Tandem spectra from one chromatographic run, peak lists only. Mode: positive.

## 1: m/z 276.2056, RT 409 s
M/Z|rel. int. (%)
95.085|16
105.034|8
115.053|8
129.102|34
130.084|10
144.043|17
191.085|61
192.094|100
197.129|11
201.045|10
202.079|17
203.085|27
205.101|11
205.132|9
219.080|11
220.088|93
228.101|20
257.197|11

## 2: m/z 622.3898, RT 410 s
M/Z|rel. int. (%)
116.070|6
120.080|25
213.123|100
214.127|13
233.164|19
257.161|8
258.148|5
261.160|7
267.205|6
275.172|10
366.277|6
388.255|13
487.328|6
492.316|13
492.820|5
548.859|9
549.356|6
622.393|60

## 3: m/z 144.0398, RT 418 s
M/Z|rel. int. (%)
97.961|15
103.054|35
103.936|12
105.044|23
115.053|37
116.049|100
116.909|12
117.006|24
117.055|22
118.064|18
118.916|9
129.935|12
131.048|9
132.067|12
132.922|15
142.065|13
142.123|12
144.042|35

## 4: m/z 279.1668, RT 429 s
M/Z|rel. int. (%)
129.102|4
144.080|17
145.083|5
153.066|8
165.067|3
166.074|6
181.097|100
182.101|9
191.085|17
192.093|30
193.096|5
202.078|6
203.085|8
204.092|5
205.100|7
220.088|32
221.091|6
261.160|7

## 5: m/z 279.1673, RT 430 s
M/Z|rel. int. (%)
115.053|3
144.080|5
153.065|8
166.073|6
181.097|100
182.100|10
191.086|18
192.093|29
193.096|3
202.078|7
203.085|10
204.092|4
205.101|6
219.080|3
220.088|32
221.092|6
235.112|2
261.160|9

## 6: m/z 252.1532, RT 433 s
M/Z|rel. int. (%)
97.968|7
101.919|8
103.053|8
107.063|7
108.046|9
116.048|9
120.080|8
121.066|7
128.051|12
128.106|7
130.064|15
143.059|100
156.042|13
157.077|10
166.074|7
190.870|7
191.084|12
250.147|8

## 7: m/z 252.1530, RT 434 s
M/Z|rel. int. (%)
96.052|14
105.033|16
105.069|12
116.048|19
118.065|16
123.094|15
130.065|18
132.087|15
134.956|21
143.060|100
143.078|14
155.025|14
157.072|17
170.914|14
192.094|15
203.083|13
224.117|13
252.154|14

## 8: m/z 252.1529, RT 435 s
M/Z|rel. int. (%)
105.033|63
108.000|23
120.080|19
121.064|20
128.107|20
130.063|20
143.061|100
144.063|33
155.061|20
166.997|20
202.076|19
204.092|30
206.194|22
207.156|25
207.186|22
224.115|19
235.142|21
252.155|34

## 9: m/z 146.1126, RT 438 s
M/Z|rel. int. (%)
96.079|13
101.937|14
101.995|21
103.053|100
105.001|19
106.018|10
106.043|15
107.047|14
113.957|13
115.053|10
117.070|17
118.060|33
121.040|19
130.046|12
131.049|32
134.921|32
142.158|10
143.071|40

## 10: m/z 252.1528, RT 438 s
M/Z|rel. int. (%)
96.941|19
102.928|21
102.949|19
105.031|29
105.069|17
106.992|20
115.053|24
118.040|18
120.078|30
130.070|23
134.954|100
150.018|22
154.064|24
156.113|23
172.023|27
181.100|21
210.034|18
249.222|21

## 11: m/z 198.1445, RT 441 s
M/Z|rel. int. (%)
98.059|85
100.075|22
106.992|12
107.009|45
107.048|12
108.053|15
116.975|33
123.004|13
123.023|12
124.112|32
125.115|15
141.138|25
153.066|20
154.073|100
155.065|12
169.133|34
170.137|20
192.094|11

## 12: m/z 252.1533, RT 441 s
M/Z|rel. int. (%)
103.052|20
105.069|21
112.037|18
122.024|100
122.057|20
123.025|25
128.105|17
130.049|19
134.956|71
139.046|21
140.032|28
144.043|21
170.916|19
174.091|19
181.870|18
202.078|18
207.114|30
252.157|30

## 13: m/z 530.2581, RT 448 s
M/Z|rel. int. (%)
116.069|48
130.065|100
144.042|26
153.086|17
159.092|21
213.120|17
219.170|17
220.089|19
252.159|29
255.060|22
285.124|40
369.199|18
389.457|23
406.695|17
413.179|31
415.686|23
416.185|21
421.650|18

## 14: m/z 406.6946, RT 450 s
M/Z|rel. int. (%)
116.070|19
130.066|11
155.071|16
221.051|9
247.032|7
259.118|7
275.140|8
318.147|8
328.145|14
341.149|16
341.655|9
350.158|19
350.656|13
384.684|11
394.215|7
397.689|12
398.187|8
406.698|100

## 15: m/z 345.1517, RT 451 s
M/Z|rel. int. (%)
103.055|4
105.052|3
120.080|36
121.065|4
131.002|3
131.069|10
134.954|6
138.092|7
144.044|24
149.012|4
154.160|3
155.070|100
156.075|7
173.080|16
180.102|14
188.144|3
207.114|6
234.151|11

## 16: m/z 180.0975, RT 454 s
M/Z|rel. int. (%)
95.046|26
97.072|21
97.967|56
100.987|25
101.001|100
103.053|96
107.048|20
111.018|23
115.055|32
117.068|41
120.080|71
125.067|26
126.966|57
132.090|25
135.090|49
136.112|37
138.963|42
150.104|28

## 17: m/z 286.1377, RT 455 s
M/Z|rel. int. (%)
105.069|27
114.093|53
129.102|65
130.066|42
138.126|34
143.058|87
192.092|42
193.095|68
194.101|27
203.083|30
206.101|31
211.143|49
221.090|35
224.117|30
227.156|61
252.110|100
253.124|38
275.233|28

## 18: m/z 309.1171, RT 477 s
M/Z|rel. int. (%)
106.072|12
115.059|11
116.050|11
119.001|18
119.083|10
125.052|13
129.102|27
130.062|15
134.957|11
136.974|100
146.115|18
154.939|11
172.958|11
233.005|10
234.905|13
265.195|16
297.071|10
309.121|14

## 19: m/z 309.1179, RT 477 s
M/Z|rel. int. (%)
95.048|14
101.947|14
105.007|15
118.064|13
129.102|18
136.972|100
152.087|14
152.946|19
153.043|15
154.982|30
164.942|14
169.089|13
169.928|15
174.052|14
175.035|15
194.137|17
229.233|15
230.959|14

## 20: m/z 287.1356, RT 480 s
M/Z|rel. int. (%)
95.083|3
114.090|18
118.064|100
119.067|13
130.064|75
131.068|9
142.085|18
152.947|5
157.076|60
158.059|26
172.023|6
175.087|31
176.090|7
253.043|16
254.050|17
255.052|4
269.075|33
270.079|3

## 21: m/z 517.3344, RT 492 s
M/Z|rel. int. (%)
120.081|5
129.101|15
130.086|5
147.113|10
230.115|2
270.210|2
294.182|7
343.200|2
344.178|2
382.737|7
383.241|2
407.265|2
417.250|2
426.252|5
426.752|2
508.831|3
509.327|2
517.337|100

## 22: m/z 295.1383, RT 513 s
M/Z|rel. int. (%)
95.084|24
115.053|42
116.047|30
120.080|24
120.995|22
129.103|15
133.010|48
139.029|20
144.081|26
184.098|19
192.093|55
193.097|24
205.103|20
220.089|44
248.201|36
278.063|100
279.068|22
280.071|15

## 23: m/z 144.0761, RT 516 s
M/Z|rel. int. (%)
97.970|8
101.037|14
103.054|35
107.024|8
114.034|12
115.017|10
115.053|100
116.061|25
116.906|9
117.056|71
117.068|49
118.064|14
127.053|24
128.058|11
129.043|11
131.964|17
134.977|8
144.080|92

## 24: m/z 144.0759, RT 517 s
M/Z|rel. int. (%)
95.047|6
103.053|17
104.052|6
110.958|7
115.054|100
116.061|14
116.906|6
117.068|25
118.063|12
118.908|5
128.048|7
128.062|6
130.025|6
130.961|10
134.920|9
139.088|9
142.065|17
144.079|49

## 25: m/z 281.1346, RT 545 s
M/Z|rel. int. (%)
105.032|5
105.068|7
107.084|13
119.084|4
135.080|10
142.040|6
190.075|5
191.086|60
192.093|87
193.098|21
202.077|28
203.085|31
204.091|18
205.101|26
219.081|6
220.088|100
221.092|24
235.110|7

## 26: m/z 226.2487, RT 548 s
M/Z|rel. int. (%)
95.084|100
97.967|21
112.064|21
113.961|20
114.090|23
117.935|19
119.049|36
119.930|23
120.053|20
125.072|32
128.063|26
145.929|23
160.951|21
178.949|21
181.096|43
203.076|21
204.093|37
212.119|23

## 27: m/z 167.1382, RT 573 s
M/Z|rel. int. (%)
95.047|18
95.085|54
96.089|18
97.064|37
105.044|16
105.069|24
107.084|100
109.099|35
110.017|12
111.080|38
116.972|17
119.083|13
121.100|13
122.105|11
123.080|11
123.115|30
131.043|14
149.132|37

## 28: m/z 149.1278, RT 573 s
M/Z|rel. int. (%)
95.047|16
95.085|57
103.053|98
104.991|19
105.043|81
105.069|88
107.085|100
108.016|14
108.086|41
108.990|15
110.034|13
114.984|20
117.065|13
119.084|40
120.081|19
122.102|21
126.965|13
133.078|14

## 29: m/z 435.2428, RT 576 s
M/Z|rel. int. (%)
130.085|5
134.955|4
175.031|5
207.135|4
211.127|13
225.138|4
227.125|10
229.118|100
229.141|12
230.123|8
242.150|6
263.146|7
297.241|12
303.119|5
349.055|4
349.268|11
367.283|8
393.260|10

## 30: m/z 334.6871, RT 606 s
M/Z|rel. int. (%)
120.080|23
171.148|9
197.118|8
205.110|8
225.143|10
239.140|12
253.128|28
258.140|8
267.147|21
287.177|17
295.681|71
296.184|20
304.688|100
305.191|40
305.695|24
313.694|23
314.194|23
331.210|7

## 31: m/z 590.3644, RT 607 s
M/Z|rel. int. (%)
120.079|7
175.151|4
185.166|6
186.169|4
213.160|14
214.157|3
227.173|6
233.164|8
234.168|4
261.158|6
288.122|3
326.241|4
327.253|5
374.248|4
391.303|5
473.307|7
487.326|7
590.368|100

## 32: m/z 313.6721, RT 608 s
M/Z|rel. int. (%)
101.000|17
156.891|18
175.033|14
176.101|19
178.098|17
179.961|15
206.071|14
230.130|19
267.140|14
274.155|19
278.174|16
288.686|16
291.179|16
295.685|60
296.184|51
304.688|100
305.189|34
305.688|14

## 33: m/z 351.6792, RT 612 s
M/Z|rel. int. (%)
131.049|12
187.080|19
196.087|16
205.093|27
230.136|11
247.129|19
256.131|14
270.123|12
282.136|10
284.139|19
303.670|26
306.179|17
312.677|92
313.178|25
321.681|100
322.182|55
322.686|10
330.685|65

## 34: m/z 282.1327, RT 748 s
M/Z|rel. int. (%)
191.086|17
192.093|33
200.083|18
201.092|10
203.085|12
207.091|37
208.100|18
209.106|11
214.099|33
215.107|38
220.089|38
221.107|11
222.115|91
223.119|17
229.123|29
231.120|29
243.120|14
252.126|100

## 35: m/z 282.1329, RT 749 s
M/Z|rel. int. (%)
191.086|9
192.093|12
199.078|7
200.084|11
206.085|8
207.092|25
208.099|8
214.099|24
215.107|27
220.089|18
221.107|8
222.115|70
223.120|12
229.123|25
231.121|20
243.120|13
252.126|100
253.128|9

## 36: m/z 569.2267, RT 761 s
M/Z|rel. int. (%)
133.081|2
135.054|2
158.962|2
175.035|7
175.058|2
177.110|4
213.065|2
221.112|2
225.109|2
237.982|2
269.876|2
294.941|2
301.138|2
414.252|2
421.715|2
442.842|2
461.920|2
569.229|100

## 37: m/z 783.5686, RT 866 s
M/Z|rel. int. (%)
301.141|4
393.297|100
394.301|23
395.303|3
413.266|56
414.269|13
415.272|2

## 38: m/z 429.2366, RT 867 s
M/Z|rel. int. (%)
147.062|8
158.964|100
159.967|8
177.025|6
182.893|16
184.890|10
194.019|8
226.951|71
301.141|10
311.294|12
384.241|7
393.298|19
394.313|7
426.318|7
426.410|11
427.223|7
427.246|15
427.301|8

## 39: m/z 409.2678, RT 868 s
M/Z|rel. int. (%)
107.965|3
130.998|2
135.002|3
171.004|10
175.035|7
184.888|3
186.894|2
189.015|32
190.020|2
299.060|2
299.307|2
301.140|100
301.173|5
302.145|9
304.997|2
319.147|3
406.358|2
407.347|2

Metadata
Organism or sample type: Photorhabdus or Xenorhabdus
Acquired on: impact
Preparation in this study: Bacterial cultures grown in two media, extracted with methanol, analysed by LC-MS/MS on a Bruker impact qTOF.
Method: Bruker impact qTOF LC-MS/MS
Extract: methanol
Material: bacterial culture extract
Dataset: PhotoXeno Thai screen
